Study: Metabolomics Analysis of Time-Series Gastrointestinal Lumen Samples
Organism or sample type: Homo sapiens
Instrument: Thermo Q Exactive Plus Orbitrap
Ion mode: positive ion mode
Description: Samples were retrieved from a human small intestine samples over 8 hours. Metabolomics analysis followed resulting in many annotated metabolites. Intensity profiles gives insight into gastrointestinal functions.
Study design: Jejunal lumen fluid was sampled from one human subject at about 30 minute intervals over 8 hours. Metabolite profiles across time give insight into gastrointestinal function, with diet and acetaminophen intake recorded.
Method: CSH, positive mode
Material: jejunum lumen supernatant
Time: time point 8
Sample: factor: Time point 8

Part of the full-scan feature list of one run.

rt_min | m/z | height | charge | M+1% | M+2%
7.00 | 1209.091 | 2.9e5 | - | - | -
7.00 | 134.668 | 2.7e5 | - | - | -
7.00 | 258.099 | 2.5e5 | - | - | -
7.00 | 298.275 | 2.3e5 | - | - | -
7.01 | 241.174 | 3.3e5 | - | - | -
7.02 | 195.158 | 3.6e5 | - | - | -
7.02 | 144.381 | 3.4e5 | - | - | -
7.02 | 153.642 | 2.5e5 | - | - | -
7.02 | 153.391 | 1.2e6 | - | - | -
7.02 | 1207.084 | 9.9e5 | 1 | 81 | -
7.02 | 214.146 | 7.0e5 | - | - | -
7.02 | 144.378 | 5.5e5 | - | - | -
7.02 | 153.638 | 3.9e5 | - | - | -
7.03 | 214.103 | 1.3e6 | - | - | -
7.03 | 612.274 | 9.4e5 | 1 | 56 | -
7.03 | 214.032 | 7.0e5 | - | - | -
7.04 | 216.095 | 1.1e6 | - | - | -
7.05 | 160.879 | 8.5e5 | - | - | -
7.05 | 594.548 | 7.7e5 | - | - | -
7.05 | 151.136 | 6.3e5 | - | - | -
7.06 | 151.132 | 9.0e5 | - | - | -
7.07 | 1263.993 | 5.6e5 | - | - | -
7.10 | 160.883 | 5.5e5 | - | - | -
7.11 | 565.589 | 1.3e6 | - | - | -
7.11 | 679.599 | 1.3e6 | - | - | -
7.11 | 140.561 | 3.9e5 | - | - | -
7.11 | 140.450 | 3.4e5 | - | - | -
7.12 | 304.182 | 1.5e6 | - | - | -
7.12 | 594.582 | 7.1e5 | - | - | -
7.14 | 236.169 | 6.4e5 | - | - | -
7.14 | 166.652 | 2.0e5 | - | - | -
7.15 | 411.400 | 1.1e6 | - | - | -
7.15 | 801.688 | 1.1e6 | 1 | 41 | -
7.15 | 341.307 | 1.0e6 | - | - | -
7.15 | 680.624 | 8.3e5 | 1 | 31 | -
7.15 | 790.657 | 6.9e5 | 1 | 23 | -
7.15 | 428.427 | 5.9e5 | - | - | -
7.15 | 166.649 | 4.6e5 | - | - | -
7.15 | 922.775 | 2.4e5 | - | - | -
7.15 | 337.275 | 6.7e5 | - | - | -
7.16 | 701.489 | 4.0e5 | - | - | -
7.16 | 661.508 | 2.6e5 | - | - | -
7.16 | 383.365 | 2.1e5 | - | - | -
7.17 | 226.218 | 3.7e5 | - | - | -
7.17 | 294.244 | 1.9e5 | - | - | -
7.17 | 274.275 | 4.4e5 | - | - | -
7.17 | 194.118 | 2.9e5 | - | - | -
7.17 | 341.318 | 1.9e5 | - | - | -
7.18 | 692.622 | 1.3e6 | 1 | 44 | -
7.18 | 463.450 | 1.0e6 | 1 | 25 | -
7.18 | 617.514 | 4.5e5 | - | - | -
7.18 | 748.684 | 3.8e5 | 1 | 38 | -
7.18 | 779.505 | 3.1e5 | - | - | -
7.18 | 595.552 | 2.9e5 | - | - | -
7.18 | 343.333 | 2.7e5 | - | - | -
7.18 | 150.027 | 2.5e5 | - | - | -
7.18 | 734.669 | 2.4e5 | - | - | -
7.18 | 847.493 | 2.1e5 | - | - | -
7.18 | 620.600 | 2.0e5 | - | - | -
7.18 | 629.554 | 2.0e5 | 1 | 34 | -
7.18 | 397.380 | 1.7e5 | - | - | -
7.19 | 214.036 | 5.6e5 | - | - | -
7.19 | 438.350 | 2.9e5 | - | - | -
7.19 | 263.238 | 1.7e5 | - | - | -
7.20 | 198.178 | 2.8e5 | - | - | -
7.20 | 1290.085 | 1.6e5 | 1 | 93 | -
7.21 | 214.106 | 4.2e5 | - | - | -
7.21 | 295.264 | 3.3e5 | - | - | -
7.21 | 214.147 | 7.4e5 | - | - | -
7.21 | 622.580 | 6.3e5 | 1 | 44 | -
7.21 | 594.548 | 5.7e5 | - | - | -
7.21 | 664.625 | 3.7e5 | 1 | 32 | -
7.21 | 678.642 | 2.5e5 | 1 | 42 | -
7.21 | 685.520 | 2.2e5 | 1 | 52 | -
7.22 | 131.163 | 8.6e5 | - | - | -
7.22 | 599.503 | 3.8e5 | 1 | 47 | -
7.22 | 618.518 | 1.7e5 | - | - | -
7.24 | 836.662 | 6.2e5 | 1 | 48 | 14
7.24 | 214.075 | 5.3e5 | - | - | -
7.24 | 814.680 | 3.0e5 | 1 | 60 | -
7.24 | 1033.808 | 2.3e5 | 1 | 78 | -
7.27 | 214.068 | 1.8e5 | - | - | -
7.28 | 220.935 | 2.3e5 | - | - | -
7.28 | 698.257 | 2.0e5 | 1 | 56 | 49
7.30 | 142.004 | 4.9e5 | - | - | -
7.30 | 868.688 | 3.2e5 | 1 | 61 | -
7.30 | 214.110 | 2.6e5 | - | - | -
7.30 | 605.514 | 2.3e5 | 1 | 55 | -
7.30 | 846.706 | 2.1e5 | 1 | 70 | -
7.30 | 787.603 | 1.7e5 | - | - | -
7.33 | 214.036 | 5.2e5 | - | - | -
7.33 | 198.178 | 2.9e5 | - | - | -
7.33 | 715.587 | 1.9e5 | - | - | -
7.33 | 214.029 | 3.3e5 | - | - | -
7.33 | 593.553 | 1.7e5 | - | - | -
7.35 | 593.600 | 6.7e5 | 1 | 36 | -
7.35 | 529.464 | 3.6e5 | 1 | 39 | -
7.35 | 615.582 | 2.0e5 | 1 | 29 | -
7.36 | 647.504 | 1.1e6 | 1 | 32 | 11
7.36 | 654.606 | 1.1e6 | 1 | 43 | 12
7.36 | 139.124 | 7.9e5 | - | - | -
7.36 | 591.537 | 5.2e5 | 1 | 40 | -
7.36 | 669.546 | 5.0e5 | 1 | 44 | -
7.36 | 666.570 | 3.9e5 | 1 | 57 | -
7.36 | 671.525 | 3.4e5 | 1 | 47 | -
7.36 | 710.668 | 3.4e5 | 1 | 47 | -
7.36 | 1240.068 | 3.2e5 | 1 | 74 | -
7.36 | 680.705 | 3.1e5 | 1 | 50 | -
7.36 | 694.721 | 3.1e5 | 1 | 42 | -
7.36 | 699.517 | 3.0e5 | 1 | 30 | -
7.36 | 694.601 | 2.9e5 | 1 | 43 | -
7.36 | 696.652 | 2.6e5 | 1 | 59 | -
7.36 | 664.590 | 2.6e5 | 1 | 51 | -
7.36 | 449.339 | 2.5e5 | - | - | -
7.36 | 436.329 | 2.4e5 | - | - | -
7.36 | 1021.808 | 2.2e5 | 1 | 99 | 23
7.36 | 218.921 | 2.2e5 | - | - | -
7.36 | 638.658 | 1.8e5 | 1 | 26 | -
7.36 | 131.163 | 9.2e5 | - | - | -
7.36 | 214.033 | 7.9e5 | 1 | 12 | -
7.39 | 214.151 | 6.0e5 | - | - | -
7.39 | 214.113 | 1.8e5 | - | - | -
7.39 | 1266.084 | 1.7e5 | - | - | -
7.40 | 214.110 | 3.2e5 | - | - | -
7.41 | 673.520 | 8.5e5 | 1 | 43 | 20
7.41 | 680.622 | 7.2e5 | 1 | 41 | -
7.41 | 722.669 | 3.0e5 | 1 | 49 | -
7.41 | 787.603 | 2.8e5 | 1 | 61 | -
7.41 | 617.552 | 2.1e5 | 1 | 23 | -
7.41 | 211.194 | 2.0e5 | - | - | -
7.42 | 871.577 | 3.7e5 | - | - | -
7.42 | 356.911 | 2.6e5 | - | - | -
7.42 | 1047.824 | 1.8e5 | 1 | 87 | -
7.42 | 736.684 | 1.7e5 | 1 | 68 | -
7.43 | 598.850 | 1.7e5 | - | - | -
7.44 | 225.210 | 3.3e5 | - | - | -
7.44 | 872.580 | 2.0e5 | - | - | -
7.46 | 320.257 | 3.8e5 | - | - | -
7.46 | 214.144 | 3.0e5 | - | - | -
7.46 | 362.928 | 6.7e5 | - | - | -
7.47 | 420.887 | 3.8e5 | - | - | -
7.47 | 352.899 | 3.8e5 | - | - | -
7.49 | 216.924 | 5.0e5 | - | - | -
7.49 | 318.242 | 2.9e5 | - | - | -
7.49 | 498.903 | 1.7e5 | - | - | -
7.50 | 239.226 | 2.1e5 | - | - | -
7.50 | 196.181 | 1.9e5 | - | - | -
7.50 | 608.879 | 2.7e5 | - | - | -
7.51 | 214.148 | 7.5e5 | 1 | 11 | -
7.51 | 472.904 | 3.4e5 | - | - | -
7.52 | 429.242 | 8.0e5 | 1 | 31 | -
7.52 | 815.704 | 7.0e5 | 1 | 61 | -
7.52 | 430.915 | 6.8e5 | - | - | -
7.52 | 803.546 | 3.2e5 | 1 | 50 | -
7.52 | 654.570 | 2.2e5 | 1 | 46 | -
7.52 | 217.106 | 2.1e5 | - | - | -
7.52 | 192.139 | 2.0e5 | - | - | -
7.52 | 837.685 | 1.8e5 | 1 | 60 | -
7.53 | 540.892 | 3.2e5 | - | - | -
7.54 | 142.004 | 4.1e5 | - | - | -
7.54 | 488.874 | 2.6e5 | - | - | -
7.54 | 214.065 | 1.7e5 | - | - | -
7.55 | 828.696 | 5.6e5 | 1 | 57 | -
7.55 | 708.617 | 4.6e5 | 1 | 41 | -
7.55 | 810.684 | 2.0e5 | 1 | 65 | -
7.55 | 336.252 | 2.0e5 | - | - | -
7.55 | 173.079 | 1.7e5 | - | - | -
7.56 | 288.923 | 4.5e5 | - | - | -
7.56 | 750.663 | 1.7e5 | - | - | -
7.56 | 680.585 | 9.9e5 | 1 | 51 | 18
7.56 | 685.541 | 7.3e5 | 1 | 52 | 14
7.56 | 214.031 | 6.7e5 | - | - | -
7.57 | 701.514 | 1.9e5 | 1 | 48 | -
7.58 | 224.202 | 2.2e5 | - | - | -
7.59 | 214.958 | 1.7e5 | - | - | -
7.60 | 832.245 | 7.5e5 | 1 | 68 | 79
7.60 | 771.614 | 3.3e5 | - | - | -
7.60 | 415.274 | 2.6e5 | - | - | -
7.60 | 766.658 | 2.0e5 | - | - | -
7.61 | 142.004 | 3.4e5 | - | - | -
7.61 | 294.940 | 2.9e5 | - | - | -
7.61 | 214.068 | 1.9e5 | - | - | -
7.61 | 424.898 | 1.7e5 | - | - | -
7.62 | 797.630 | 8.8e5 | 1 | 60 | -
7.62 | 635.504 | 3.4e5 | 1 | 34 | -
7.63 | 135.102 | 6.3e5 | - | - | -
7.63 | 158.965 | 3.4e5 | - | - | -
7.64 | 1242.085 | 2.5e5 | 1 | 78 | -
7.65 | 131.163 | 8.6e5 | - | - | -
7.65 | 614.575 | 5.3e5 | 1 | 42 | -
7.65 | 820.706 | 3.6e5 | 1 | 59 | -
7.65 | 1035.824 | 2.2e5 | 1 | 64 | -
7.67 | 350.255 | 2.5e5 | - | - | -
7.67 | 792.675 | 6.2e5 | 1 | 55 | -
7.67 | 209.202 | 2.0e5 | - | - | -
7.68 | 236.168 | 4.2e5 | - | - | -
7.68 | 654.606 | 3.4e5 | 1 | 60 | -
7.68 | 383.365 | 2.2e5 | - | - | -
7.68 | 1263.147 | 1.7e5 | 1 | 95 | -
7.69 | 661.520 | 1.4e6 | 1 | 43 | 12
7.69 | 214.081 | 1.2e6 | - | - | -
7.69 | 160.144 | 7.5e5 | - | - | -
7.69 | 214.149 | 6.9e5 | 1 | 8 | -
7.69 | 214.031 | 6.7e5 | - | - | -
7.69 | 160.149 | 4.6e5 | - | - | -
7.69 | 682.638 | 4.3e5 | - | - | -
7.69 | 160.395 | 3.0e5 | - | - | -
7.69 | 703.504 | 2.5e5 | - | - | -
7.69 | 161.383 | 2.3e5 | - | - | -
7.69 | 297.263 | 2.1e5 | - | - | -
7.69 | 166.648 | 2.1e5 | - | - | -
7.69 | 160.399 | 2.0e5 | - | - | -
7.69 | 640.882 | 1.9e5 | - | - | -
7.70 | 696.652 | 1.4e6 | 1 | 46 | 11
7.70 | 294.244 | 1.8e5 | - | - | -
7.70 | 681.619 | 1.7e5 | - | - | -
7.70 | 849.509 | 1.6e5 | - | - | -
7.70 | 631.568 | 1.4e6 | 1 | 45 | -
7.70 | 1294.117 | 1.4e6 | 1 | 80 | 34
7.70 | 713.533 | 1.3e6 | 1 | 42 | -
7.70 | 736.684 | 1.1e6 | - | - | -
7.70 | 367.322 | 6.6e5 | 1 | 32 | -
7.70 | 649.580 | 3.6e5 | 1 | 40 | -
7.70 | 781.521 | 2.5e5 | 1 | 57 | -
7.70 | 723.672 | 2.4e5 | - | - | -
7.71 | 751.704 | 6.3e5 | 1 | 30 | -
7.71 | 214.071 | 3.6e5 | - | - | -
7.71 | 739.549 | 3.5e5 | - | - | -
7.71 | 385.381 | 2.0e5 | - | - | -
7.71 | 180.103 | 1.9e5 | - | - | -
7.71 | 196.181 | 1.8e5 | - | - | -
7.72 | 214.103 | 1.1e6 | - | - | -
7.73 | 131.163 | 8.7e5 | 1 | 5 | -
7.73 | 195.123 | 2.9e5 | - | - | -
7.73 | 422.328 | 1.7e5 | - | - | -
7.73 | 647.461 | 1.3e6 | 1 | 49 | 12
7.73 | 750.700 | 1.2e6 | - | - | -
7.73 | 737.688 | 5.7e5 | 1 | 24 | -
7.73 | 648.632 | 4.8e5 | 1 | 49 | -
7.73 | 722.669 | 4.1e5 | - | - | -
7.73 | 693.618 | 2.9e5 | - | - | -
7.73 | 450.360 | 2.2e5 | - | - | -
7.73 | 740.552 | 1.9e5 | - | - | -
7.73 | 630.621 | 1.6e5 | - | - | -
7.74 | 688.539 | 2.9e5 | - | - | -
7.74 | 383.365 | 2.4e5 | - | - | -
7.74 | 130.162 | 1.8e5 | - | - | -
7.75 | 214.145 | 6.9e5 | - | - | -
7.76 | 195.158 | 3.0e5 | - | - | -
7.78 | 644.598 | 1.1e6 | 1 | 50 | 8
7.78 | 131.163 | 8.4e5 | - | - | -
7.78 | 622.616 | 7.9e5 | 1 | 37 | -
7.78 | 670.613 | 4.0e5 | 1 | 59 | -
7.78 | 644.534 | 2.5e5 | - | - | -
7.78 | 604.605 | 2.0e5 | - | - | -
7.78 | 605.609 | 1.7e5 | - | - | -
7.78 | 214.062 | 1.6e5 | - | - | -
7.80 | 214.149 | 6.8e5 | - | - | -
7.83 | 214.068 | 1.9e5 | - | - | -
7.83 | 687.536 | 5.9e5 | - | - | -
7.83 | 214.106 | 5.2e5 | - | - | -
7.83 | 619.508 | 3.7e5 | 1 | 54 | -
7.83 | 369.353 | 2.8e5 | - | - | -
7.83 | 214.113 | 2.2e5 | - | - | -
7.83 | 642.585 | 1.9e5 | - | - | -
7.86 | 214.034 | 7.2e5 | - | - | -
7.87 | 773.277 | 1.9e5 | 1 | 78 | 48
7.88 | 288.923 | 5.0e5 | - | - | -
7.89 | 772.277 | 2.4e5 | - | - | -
7.89 | 196.181 | 1.9e5 | - | - | -
7.92 | 424.898 | 2.1e5 | - | - | -
7.94 | 220.935 | 2.4e5 | - | - | -
7.95 | 214.149 | 6.8e5 | - | - | -
7.95 | 769.453 | 2.2e5 | 1 | 68 | -
7.95 | 214.067 | 1.9e5 | - | - | -
7.95 | 252.047 | 1.7e5 | - | - | -
7.95 | 334.237 | 1.7e5 | - | - | -
7.95 | 643.530 | 5.7e5 | - | - | -
7.95 | 258.151 | 1.8e5 | - | - | -
7.98 | 598.851 | 2.0e5 | - | - | -
7.99 | 530.863 | 1.8e5 | - | - | -
8.01 | 659.561 | 7.5e5 | 1 | 49 | 13
8.01 | 214.031 | 5.8e5 | - | - | -
8.01 | 653.566 | 1.9e5 | - | - | -
8.01 | 654.606 | 1.9e5 | 1 | 56 | -
8.01 | 675.536 | 1.7e5 | 1 | 61 | -
8.01 | 214.034 | 7.4e5 | - | - | -
8.02 | 214.958 | 1.7e5 | - | - | -
8.04 | 214.068 | 2.1e5 | - | - | -
8.05 | 131.163 | 8.7e5 | - | - | -
8.05 | 856.706 | 1.8e5 | 1 | 26 | -
8.07 | 861.662 | 6.6e5 | 1 | 56 | 23
8.07 | 214.031 | 6.4e5 | - | - | -
8.08 | 214.148 | 7.1e5 | - | - | -
8.08 | 658.614 | 7.1e5 | 1 | 42 | -
8.08 | 636.632 | 3.5e5 | 1 | 51 | -
8.10 | 214.075 | 5.8e5 | - | - | -
8.10 | 135.102 | 5.5e5 | - | - | -
8.10 | 142.997 | 3.3e5 | - | - | -
8.10 | 214.110 | 3.1e5 | - | - | -
8.11 | 906.263 | 4.6e5 | - | - | -
8.11 | 907.264 | 4.3e5 | 1 | 82 | 48
8.11 | 356.911 | 2.9e5 | - | - | -
8.11 | 200.193 | 1.7e5 | - | - | -
8.13 | 196.160 | 1.7e5 | - | - | -
8.14 | 173.079 | 1.8e5 | - | - | -
8.15 | 804.550 | 2.3e5 | - | - | -
8.16 | 213.229 | 1.7e5 | - | - | -
8.16 | 214.958 | 1.7e5 | - | - | -
8.17 | 214.146 | 7.3e5 | - | - | -
8.17 | 252.047 | 1.8e5 | - | - | -
8.19 | 878.710 | 5.1e5 | 1 | 59 | 10
8.19 | 466.887 | 1.8e5 | - | - | -
8.20 | 429.242 | 9.5e5 | 1 | 26 | -
8.20 | 139.124 | 7.1e5 | - | - | -
8.20 | 803.547 | 3.9e5 | - | - | -
8.21 | 186.222 | 1.7e5 | - | - | -
8.22 | 577.498 | 3.7e5 | 1 | 48 | -
8.23 | 131.163 | 9.9e5 | - | - | -
8.25 | 196.162 | 1.6e5 | - | - | -
8.26 | 647.562 | 1.4e6 | 1 | 39 | 9
8.26 | 642.606 | 3.3e5 | 1 | 27 | -
8.26 | 663.536 | 2.9e5 | 1 | 34 | -
8.27 | 142.004 | 3.8e5 | - | - | -
8.28 | 214.113 | 2.0e5 | - | - | -
8.29 | 699.592 | 2.5e5 | - | - | -
8.30 | 135.102 | 5.1e5 | - | - | -
8.31 | 214.102 | 1.1e6 | - | - | -
8.31 | 739.704 | 4.0e5 | - | - | -
8.31 | 339.291 | 2.8e5 | 1 | 21 | -
8.31 | 1064.860 | 2.7e5 | - | - | -
8.31 | 676.587 | 2.2e5 | - | - | -
8.31 | 695.636 | 1.8e5 | - | - | -
8.31 | 214.149 | 7.5e5 | - | - | -
8.32 | 369.338 | 2.5e5 | 1 | 21 | -
8.32 | 694.637 | 1.6e5 | - | - | -
8.33 | 689.551 | 1.2e6 | 1 | 40 | 15
8.33 | 1324.164 | 7.8e5 | 1 | 83 | 47
8.33 | 752.716 | 6.9e5 | 1 | 51 | 17
8.33 | 633.584 | 6.4e5 | 1 | 56 | 7
8.33 | 738.700 | 5.6e5 | - | - | -
8.33 | 741.565 | 3.7e5 | 1 | 55 | -
8.33 | 1063.857 | 3.6e5 | - | - | -
8.33 | 724.684 | 2.2e5 | 1 | 48 | -
8.34 | 131.163 | 9.7e5 | - | - | -
8.35 | 214.034 | 8.3e5 | - | - | -
8.35 | 151.097 | 2.0e5 | - | - | -
8.36 | 214.110 | 2.9e5 | - | - | -
8.38 | 214.116 | 1.7e5 | - | - | -
8.40 | 672.630 | 9.5e5 | 1 | 45 | 11
8.40 | 650.648 | 6.1e5 | 1 | 45 | 8
8.40 | 937.751 | 2.0e5 | 1 | 55 | -
8.40 | 632.636 | 1.9e5 | - | - | -
8.40 | 899.680 | 2.2e5 | - | - | -
8.41 | 214.030 | 5.3e5 | - | - | -
8.41 | 237.077 | 1.7e5 | - | - | -
8.44 | 214.151 | 6.4e5 | - | - | -
8.45 | 699.593 | 9.0e5 | 1 | 45 | 12
8.45 | 715.567 | 2.1e5 | 1 | 45 | -
8.46 | 694.638 | 3.2e5 | 1 | 50 | -
8.47 | 837.662 | 5.6e5 | 1 | 55 | 20
8.49 | 214.150 | 6.7e5 | - | - | -
8.49 | 142.004 | 3.6e5 | - | - | -
8.50 | 214.142 | 2.2e5 | - | - | -
8.50 | 138.128 | 1.8e5 | - | - | -
8.50 | 196.181 | 1.6e5 | - | - | -
8.51 | 858.722 | 7.4e5 | - | - | -
8.52 | 196.180 | 1.6e5 | - | - | -
8.53 | 187.058 | 2.5e5 | - | - | -
8.53 | 397.382 | 2.0e5 | - | - | -
8.53 | 879.652 | 1.9e5 | 1 | 55 | -
8.53 | 859.726 | 4.9e5 | - | - | -
8.53 | 214.109 | 3.1e5 | - | - | -
8.55 | 214.031 | 6.5e5 | - | - | -
8.56 | 214.146 | 7.3e5 | - | - | -
8.56 | 214.106 | 5.0e5 | - | - | -
8.56 | 196.160 | 1.9e5 | - | - | -
8.57 | 259.148 | 4.9e5 | - | - | -
8.58 | 135.102 | 5.7e5 | - | - | -
8.59 | 937.750 | 2.3e5 | 1 | 57 | -
8.60 | 214.034 | 7.2e5 | - | - | -
8.60 | 981.283 | 3.0e5 | 1 | 82 | 66
8.60 | 980.283 | 2.6e5 | - | - | -
8.62 | 214.068 | 2.9e5 | - | - | -
8.62 | 198.178 | 2.9e5 | - | - | -
8.62 | 682.638 | 2.3e5 | - | - | -
8.62 | 214.116 | 2.1e5 | - | - | -
8.62 | 258.151 | 1.9e5 | - | - | -
8.65 | 687.593 | 8.4e5 | 1 | 43 | 13
8.65 | 703.566 | 2.2e5 | - | - | -
8.66 | 196.181 | 1.7e5 | - | - | -
8.68 | 214.113 | 2.1e5 | - | - | -
8.69 | 173.079 | 2.3e5 | - | - | -
8.70 | 812.658 | 2.7e5 | 1 | 58 | -
8.72 | 817.615 | 5.6e5 | 1 | 56 | -
8.72 | 804.550 | 2.9e5 | - | - | -
8.72 | 840.690 | 1.9e5 | 1 | 59 | -
8.75 | 214.149 | 7.6e5 | - | - | -
8.76 | 196.181 | 1.9e5 | - | - | -
8.76 | 713.608 | 1.7e5 | 1 | 53 | -
